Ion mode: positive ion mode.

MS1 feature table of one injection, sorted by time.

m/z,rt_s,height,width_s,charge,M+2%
386.117,237,1.2e2,4,1,-
635.141,237,8.7e1,3,-,-
790.258,237,8.2e1,3,1,-
797.199,237,5.1e1,3,-,-
320.022,237,4.7e1,3,-,-
826.146,237,4.1e1,4,-,-
111.979,237,2.7e1,5,-,-
432.183,238,1.1e2,5,-,-
827.153,238,5.9e1,3,-,-
175.040,238,5.2e1,3,-,-
742.208,238,3.0e1,3,-,-
369.109,238,3.0e1,4,-,-
811.144,238,9.1e1,4,-,-
760.193,238,5.5e1,4,-,-
810.111,238,4.4e1,2,-,-
530.209,239,4.7e1,3,-,-
341.137,239,3.6e1,3,-,-
258.007,239,2.7e1,4,-,-
186.961,241,7.0e1,6,-,-
225.149,241,6.9e1,2,-,-
149.097,241,3.6e1,3,-,-
135.120,241,2.8e1,4,-,-
325.105,241,2.8e1,3,-,-
373.125,241,8.6e1,3,-,-
128.954,241,6.3e1,16,-,-
143.044,242,3.0e1,10,-,-
787.213,243,3.9e1,4,-,-
186.958,243,7.5e1,20,-,-
128.953,247,5.9e1,8,1,-
182.976,247,3.5e1,5,-,-
159.968,247,2.7e1,13,-,-
207.069,248,5.3e1,8,-,-
1343.318,249,1.2e2,4,1,27
111.984,249,3.3e1,15,-,-
354.114,250,3.8e1,4,-,-
757.215,250,2.8e1,4,-,-
325.054,251,5.0e1,4,-,-
1035.368,252,4.4e1,4,1,-
484.179,252,3.2e1,4,-,-
903.244,253,3.3e1,4,-,-
154.991,253,3.2e1,15,-,-
162.057,255,1.2e2,3,-,-
433.115,255,7.2e1,4,-,-
648.072,255,3.2e1,3,-,-
346.095,256,3.4e1,4,-,-
669.195,256,3.3e1,3,-,-
340.156,256,7.7e1,2,-,-
127.041,256,4.5e1,4,-,-
130.010,257,6.6e1,58,-,-
449.102,258,4.9e1,4,-,-
537.196,258,3.3e1,4,-,-
519.193,258,2.8e1,4,-,-
741.212,261,8.8e1,3,-,-
575.159,261,7.4e1,6,-,-
945.335,261,3.0e1,4,-,-
102.016,263,5.7e1,38,-,-
433.111,265,3.5e1,3,-,-
118.034,266,6.9e1,4,-,-
402.119,266,6.3e1,4,-,-
130.067,267,6.7e1,3,-,-
421.014,267,4.7e1,2,-,-
205.045,267,3.6e1,3,-,-
400.120,267,4.2e1,4,-,-
154.990,268,4.2e1,10,-,-
741.212,272,4.2e1,4,-,-
225.153,272,1.0e2,4,-,-
165.131,272,4.3e1,3,-,-
826.292,273,3.8e1,2,-,-
409.179,273,2.7e1,2,-,-
235.181,273,3.9e1,5,-,-
154.988,274,3.7e1,3,-,-
674.098,276,5.1e1,3,1,-
582.180,276,2.7e1,3,-,-
311.128,279,4.5e1,4,-,-
341.137,279,3.5e1,3,-,-
538.215,279,3.5e1,4,-,-
520.183,279,4.4e1,4,-,-
111.983,280,4.1e1,7,-,-
219.104,281,9.2e1,5,-,-
540.235,281,5.4e1,4,-,-
873.316,282,7.0e1,4,-,-
783.289,282,4.2e1,5,-,-
512.198,283,4.6e1,3,1,-
374.140,283,6.7e1,3,-,-
237.114,285,6.7e1,4,-,-
339.133,285,2.8e1,4,-,-
143.042,285,2.7e1,13,-,-
373.130,286,3.6e1,5,-,-
343.118,286,3.1e1,2,-,-
102.015,287,4.8e1,11,-,-
373.139,287,3.6e1,5,-,-
441.128,287,4.8e1,4,-,-
154.988,288,4.8e1,3,-,-
355.117,288,4.7e1,6,-,-
1019.376,288,7.5e1,3,1,-
363.067,292,7.7e1,5,-,-
350.008,292,1.2e2,5,-,-
379.040,292,1.2e2,4,-,-
351.012,292,7.2e1,4,-,-
589.100,292,5.8e1,4,-,-
1414.196,292,4.9e1,3,-,-
739.076,292,4.6e1,5,-,-
531.099,292,4.2e1,3,-,-
601.056,292,3.7e1,4,-,-
366.038,292,3.4e1,6,-,-
367.021,292,3.4e1,5,-,-
503.109,292,3.1e1,3,-,-
1072.124,292,3.0e1,3,-,-
1089.126,292,3.0e1,5,-,-
426.155,292,2.9e1,2,-,-
1143.182,292,2.8e1,3,-,-
365.045,293,1.2e2,4,-,-
719.097,293,9.5e1,3,1,-
633.099,293,8.8e1,3,-,-
394.013,293,8.5e1,4,-,-
327.069,293,7.0e1,4,-,-
1059.138,293,6.5e1,4,-,-
355.066,293,6.2e1,3,-,-
1073.126,293,5.7e1,3,-,-
413.011,293,5.4e1,5,-,-
733.074,293,5.3e1,3,-,-
665.122,293,4.9e1,3,-,-
663.098,293,4.3e1,2,-,-
396.018,293,3.3e1,4,-,-
1038.247,293,2.8e1,3,-,-
695.147,293,2.7e1,4,-,-
679.138,293,8.6e1,5,1,74
517.124,293,7.2e1,5,-,-
412.007,293,6.5e1,4,-,-
721.241,293,6.0e1,6,1,-
545.107,293,3.6e1,4,-,-
1061.143,293,3.1e1,3,-,-
229.978,294,8.8e1,8,-,-
441.128,295,6.2e1,3,-,-
386.139,297,2.7e1,8,-,-
372.127,297,7.8e1,3,-,-
719.089,297,7.6e1,3,-,-
706.113,297,6.5e1,4,-,-
393.992,297,5.5e1,4,-,-
251.183,297,5.3e1,4,-,-
699.184,297,4.5e1,3,-,-
339.067,298,1.1e2,4,-,-
399.003,298,3.7e1,3,-,-
154.991,302,4.1e1,15,-,-
182.193,303,8.1e1,4,-,-
111.986,303,3.2e1,18,-,-
718.251,303,2.9e1,3,-,-
341.139,304,3.2e1,4,-,-
145.934,305,2.7e1,4,-,-
559.192,306,7.3e1,4,-,-
207.142,306,4.2e1,6,-,-
335.059,306,5.5e1,5,-,-
612.105,306,4.1e1,4,-,-
541.180,306,3.9e1,6,-,-
612.097,307,5.4e1,3,-,-
541.191,307,2.8e1,4,-,-
191.144,308,3.5e1,4,-,-
169.978,308,2.8e1,12,-,-
343.117,311,2.8e1,5,-,-
534.170,312,2.8e1,4,1,-
400.141,312,3.3e1,5,1,-
384.147,312,2.7e1,5,-,-
238.098,313,4.5e1,5,-,-
188.112,313,3.6e1,3,-,-
102.015,314,6.7e1,58,-,-
143.041,314,3.3e1,38,-,-
807.235,315,3.9e1,6,-,-
472.156,315,3.3e1,4,-,-
502.159,316,3.0e1,6,-,-
154.989,317,4.5e1,9,-,-
237.114,319,7.5e1,4,1,-
840.319,321,3.0e1,6,-,-
111.982,322,3.6e1,11,-,-
159.968,323,3.0e1,9,-,-
502.166,323,8.0e1,6,1,-
839.316,323,3.6e1,6,-,-
541.176,324,2.8e1,5,-,-
1202.358,325,6.2e1,3,-,-
624.218,325,5.8e1,2,-,-
610.203,325,4.6e1,4,-,-
466.087,325,3.5e1,6,-,-
631.138,325,2.9e1,6,-,-
592.170,325,9.8e1,6,-,-
207.071,325,7.0e1,6,-,-
111.985,329,3.1e1,7,-,-
115.967,329,2.8e1,15,-,-
154.990,330,4.4e1,8,-,-
871.307,330,3.0e1,8,-,-
171.999,334,2.9e1,7,-,-
823.293,337,2.9e1,7,-,-
575.167,341,9.7e1,8,-,-
207.067,343,7.0e1,7,-,-
592.169,344,9.0e1,7,1,-
646.082,344,4.6e1,6,-,-
351.105,344,4.4e1,5,-,-
617.141,344,3.5e1,6,-,-
141.961,345,9.1e1,99,-,-
143.043,346,3.1e1,20,-,-
186.959,347,9.0e1,56,-,-
143.040,347,2.9e1,8,-,-
